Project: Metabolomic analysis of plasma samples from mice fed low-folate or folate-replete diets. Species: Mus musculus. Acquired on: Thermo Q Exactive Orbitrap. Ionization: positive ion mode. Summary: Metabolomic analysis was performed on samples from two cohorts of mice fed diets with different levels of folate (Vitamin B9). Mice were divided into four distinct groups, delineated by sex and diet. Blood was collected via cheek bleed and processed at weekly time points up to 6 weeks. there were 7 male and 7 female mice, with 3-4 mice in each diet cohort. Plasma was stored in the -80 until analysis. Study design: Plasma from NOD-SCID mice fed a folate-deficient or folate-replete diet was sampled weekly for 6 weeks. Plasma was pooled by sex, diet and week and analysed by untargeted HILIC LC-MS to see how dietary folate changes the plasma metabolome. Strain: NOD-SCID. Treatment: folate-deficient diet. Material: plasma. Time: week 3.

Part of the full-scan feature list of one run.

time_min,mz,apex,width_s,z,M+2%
9.47,751.443,1.8e5,25,-,-
9.47,446.187,1.8e5,11,-,-
9.47,360.138,1.5e5,9,-,-
9.49,251.036,8.1e5,12,-,-
9.49,773.075,7.6e5,10,1,28
9.49,376.051,2.5e5,6,-,-
9.49,116.034,2.5e5,11,-,-
9.49,130.090,1.4e5,11,-,-
9.49,231.124,1.2e5,8,-,-
9.51,87.055,5.3e5,13,-,-
9.51,381.079,5.2e5,18,-,-
9.51,683.360,4.8e5,9,-,-
9.51,273.018,3.2e5,14,-,-
9.51,969.028,2.7e5,7,-,-
9.51,501.066,2.4e5,8,-,-
9.51,832.583,2.4e5,21,-,-
9.51,744.823,2.2e5,5,-,-
9.51,212.081,2.0e5,21,-,-
9.51,398.020,1.8e5,5,-,-
9.51,259.025,1.4e5,5,-,-
9.53,576.193,6.6e5,15,1,-
9.53,268.103,3.1e5,9,-,-
9.53,139.050,1.7e5,101,-,-
9.53,144.066,1.4e5,19,-,-
9.55,219.134,3.1e5,12,-,-
9.55,357.250,1.2e5,6,-,-
9.57,204.134,7.4e5,22,-,-
9.57,683.315,2.3e5,5,-,-
9.57,892.861,2.0e5,12,-,-
9.57,290.085,1.7e5,11,-,-
9.59,104.071,8.4e5,25,-,-
9.59,710.785,2.7e5,15,-,-
9.59,226.116,2.6e5,9,-,-
9.59,130.159,2.1e5,98,-,-
9.59,100.076,2.0e5,60,-,-
9.59,260.074,2.0e5,20,-,-
9.59,178.059,1.9e5,14,-,-
9.59,136.022,1.5e5,15,-,-
9.59,162.076,1.2e5,12,-,-
9.59,177.025,1.2e5,6,-,-
